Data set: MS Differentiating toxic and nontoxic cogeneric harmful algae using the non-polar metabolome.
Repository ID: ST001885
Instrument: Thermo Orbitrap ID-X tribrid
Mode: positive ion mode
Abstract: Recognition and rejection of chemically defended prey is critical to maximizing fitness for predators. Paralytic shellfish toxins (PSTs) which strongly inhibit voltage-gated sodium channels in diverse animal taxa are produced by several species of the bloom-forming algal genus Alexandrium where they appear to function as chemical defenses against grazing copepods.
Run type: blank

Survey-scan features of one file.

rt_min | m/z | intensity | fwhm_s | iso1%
6.19 | 587.549 | 1.4e6 | 5 | 39
6.19 | 610.625 | 1.4e6 | 4 | 40
6.26 | 1294.364 | 1.7e6 | 4 | 118
6.36 | 567.619 | 7.2e5 | 4 | 41
6.37 | 480.514 | 1.5e6 | 4 | 34
6.45 | 832.241 | 1.5e6 | 4 | 65
6.46 | 591.496 | 2.3e6 | 4 | 41
6.46 | 1160.002 | 1.8e6 | 3 | 77
6.46 | 436.342 | 1.5e6 | 32 | 24
6.47 | 586.541 | 8.4e5 | 4 | 32
6.47 | 598.652 | 6.5e5 | 2 | 20
6.49 | 554.598 | 8.9e5 | 4 | 31
6.50 | 596.645 | 1.1e7 | 4 | 42
6.50 | 509.540 | 1.0e7 | 4 | 37
6.50 | 610.661 | 8.2e6 | 4 | 45
6.50 | 531.522 | 1.2e6 | 4 | 35
6.52 | 535.556 | 9.3e5 | 4 | 40
6.52 | 622.661 | 1.3e6 | 4 | 42
6.52 | 636.677 | 9.6e5 | 4 | 42
6.54 | 791.790 | 1.3e6 | 5 | 51
6.55 | 1368.383 | 2.0e6 | 3 | 129
6.61 | 393.298 | 6.8e5 | 117 | -
6.70 | 1443.403 | 2.7e6 | 3 | 110
6.70 | 906.259 | 2.1e6 | 3 | -
6.70 | 907.260 | 2.0e6 | 3 | 56
6.70 | 1442.402 | 1.8e6 | 3 | -
6.74 | 680.703 | 3.7e6 | 3 | 48
6.74 | 694.719 | 3.6e6 | 3 | 48
6.74 | 593.598 | 3.3e6 | 3 | 41
6.74 | 615.580 | 1.0e6 | 3 | 38
6.74 | 638.656 | 7.5e5 | 3 | 37
6.79 | 1516.421 | 1.5e6 | 3 | 140
6.79 | 764.574 | 9.1e5 | 36 | 54
6.80 | 609.666 | 1.0e6 | 3 | 41
6.80 | 806.621 | 8.9e5 | 8 | 59
6.81 | 508.545 | 2.0e6 | 3 | 36
6.81 | 595.650 | 1.4e6 | 3 | 39
6.81 | 750.559 | 1.1e6 | 33 | 56
6.81 | 792.606 | 9.3e5 | 6 | 59
6.84 | 1216.065 | 6.4e6 | 3 | 81
6.84 | 619.527 | 6.4e6 | 4 | 42
6.84 | 614.572 | 4.9e6 | 3 | 38
6.84 | 371.316 | 1.1e6 | 321 | 24
6.84 | 579.535 | 1.0e6 | 3 | 41
6.84 | 1211.110 | 9.0e5 | 3 | 90
6.84 | 687.515 | 8.7e5 | 4 | 47
6.85 | 980.278 | 6.7e6 | 3 | 88
6.85 | 624.677 | 4.5e6 | 3 | 45
6.85 | 537.572 | 4.0e6 | 3 | 40
6.85 | 638.692 | 3.3e6 | 3 | 44
6.85 | 1007.289 | 1.9e6 | 3 | 97
6.86 | 1590.440 | 1.4e6 | 3 | 146
6.87 | 819.821 | 9.9e5 | 4 | 60
6.94 | 1664.458 | 9.3e5 | 3 | 144
6.98 | 1055.298 | 9.4e6 | 3 | 91
6.98 | 1054.297 | 8.6e6 | 3 | -
6.98 | 1081.308 | 1.8e6 | 3 | 91
7.01 | 1738.477 | 8.3e5 | 3 | 151
7.08 | 1812.496 | 5.5e5 | 3 | 163
7.10 | 1128.316 | 1.0e7 | 3 | 111
7.10 | 1155.327 | 1.5e6 | 4 | 102
7.12 | 642.603 | 2.4e6 | 3 | 44
7.12 | 623.681 | 1.1e6 | 4 | 43
7.12 | 536.577 | 1.1e6 | 5 | 49
7.12 | 637.697 | 7.7e5 | 4 | 47
7.13 | 647.559 | 3.3e6 | 3 | 38
7.13 | 1272.128 | 1.8e6 | 3 | 93
7.14 | 652.708 | 7.6e5 | 3 | 41
7.14 | 666.724 | 6.2e5 | 3 | 51
7.15 | 1887.515 | 7.7e5 | 3 | 125
7.21 | 1203.335 | 1.4e7 | 3 | 99
7.21 | 1202.335 | 1.1e7 | 3 | -
7.22 | 1229.345 | 1.6e6 | 4 | 113
7.25 | 786.701 | 2.4e6 | 4 | 50
7.25 | 800.716 | 2.0e6 | 4 | 56
7.25 | 699.596 | 1.5e6 | 4 | 42
7.25 | 721.578 | 8.6e5 | 4 | 41
7.33 | 1277.354 | 1.4e7 | 3 | 108
7.33 | 1276.353 | 1.1e7 | 3 | -
7.33 | 1303.364 | 1.6e6 | 4 | 111
7.44 | 1350.372 | 1.0e7 | 4 | 130
7.44 | 1377.382 | 1.4e6 | 4 | 114
7.47 | 414.270 | 7.2e5 | 112 | -
7.56 | 1424.391 | 8.8e6 | 3 | 138
7.56 | 1451.402 | 1.1e6 | 4 | 135
7.66 | 777.604 | 5.6e5 | 4 | 54
7.67 | 772.649 | 6.1e5 | 4 | 45
7.68 | 1498.410 | 7.1e6 | 4 | 142
7.68 | 1525.420 | 1.0e6 | 4 | 129
7.78 | 672.596 | 6.0e5 | 4 | 40
7.81 | 1572.429 | 5.2e6 | 4 | 154
7.81 | 1599.439 | 7.7e5 | 4 | 137
7.94 | 1646.447 | 3.8e6 | 4 | 159
7.95 | 1673.458 | 5.4e5 | 4 | 156
8.01 | 301.141 | 1.0e6 | 75 | 20
8.03 | 413.266 | 2.7e6 | 116 | -
8.08 | 1721.467 | 4.8e6 | 3 | 126
8.08 | 1720.466 | 2.7e6 | 4 | -
8.15 | 1095.860 | 1.1e6 | 8 | -
8.15 | 1090.904 | 6.8e5 | 5 | 84
8.16 | 700.628 | 3.0e8 | 4 | 48
8.16 | 1383.220 | 2.6e7 | 4 | 95
8.16 | 683.601 | 2.4e7 | 4 | 41
8.16 | 728.659 | 1.3e7 | 6 | 49
8.16 | 742.674 | 1.6e6 | 6 | 48
8.16 | 726.643 | 1.4e6 | 3 | 41
8.16 | 721.557 | 1.2e6 | 8 | -
8.16 | 173.448 | 6.2e5 | 4 | -
8.17 | 770.706 | 5.5e7 | 6 | 51
8.17 | 784.721 | 3.0e7 | 6 | 54
8.17 | 705.582 | 2.6e7 | 7 | 46
8.17 | 1388.176 | 1.2e7 | 4 | 94
8.17 | 756.690 | 3.0e6 | 6 | 51
8.17 | 727.638 | 2.7e6 | 6 | 45
8.17 | 773.715 | 1.3e6 | 6 | 13
8.17 | 1096.863 | 7.4e5 | 8 | -
8.19 | 722.560 | 5.5e5 | 7 | 41
8.19 | 708.592 | 5.4e5 | 6 | 30
8.21 | 1794.485 | 2.6e6 | 4 | 158
8.35 | 1869.504 | 2.7e6 | 4 | 133
8.35 | 1868.504 | 1.4e6 | 4 | -
8.49 | 1943.523 | 2.3e6 | 4 | 127
8.49 | 1942.522 | 1.2e6 | 4 | -
8.84 | 393.298 | 5.8e5 | 71 | -
8.95 | 414.270 | 7.5e5 | 74 | -
9.30 | 852.802 | 5.7e5 | 4 | 58
9.47 | 458.420 | 8.8e5 | 175 | -
9.47 | 479.392 | 3.1e6 | 196 | -
9.51 | 880.833 | 1.4e6 | 4 | 62
9.53 | 391.284 | 5.4e6 | 152 | 27
9.65 | 908.864 | 1.1e6 | 4 | 66
9.75 | 448.327 | 5.7e5 | 147 | -
9.84 | 338.342 | 6.0e5 | 147 | 25
9.85 | 761.743 | 7.3e5 | 4 | 50
9.92 | 493.408 | 1.8e6 | 173 | -
10.05 | 789.774 | 1.8e6 | 4 | 52
10.10 | 279.159 | 1.1e6 | 151 | -
10.11 | 478.389 | 9.6e6 | 192 | -
10.11 | 492.405 | 5.4e6 | 179 | -
10.26 | 817.806 | 2.0e6 | 4 | 51
10.49 | 845.837 | 1.5e6 | 4 | 59
10.75 | 873.868 | 9.0e5 | 4 | 61
11.40 | 413.266 | 3.4e6 | 111 | -
11.60 | 414.270 | 9.1e5 | 107 | -
11.69 | 393.297 | 5.9e5 | 91 | -
11.70 | 301.141 | 1.5e6 | 111 | -
11.75 | 430.914 | 1.8e6 | 7 | 7
11.75 | 566.889 | 1.1e6 | 7 | 11
11.75 | 702.864 | 1.1e6 | 7 | -
11.75 | 770.851 | 1.0e6 | 7 | 12
11.75 | 362.926 | 9.0e5 | 7 | 7
11.75 | 838.838 | 8.5e5 | 7 | 15
11.75 | 906.826 | 7.2e5 | 7 | 14
11.75 | 974.813 | 5.9e5 | 6 | 18
11.76 | 634.876 | 1.0e6 | 7 | 11
11.77 | 226.951 | 2.0e6 | 7 | 3
11.77 | 498.901 | 1.2e6 | 8 | -
11.90 | 800.604 | 7.6e5 | 2 | 57
11.90 | 814.619 | 7.6e5 | 2 | 51
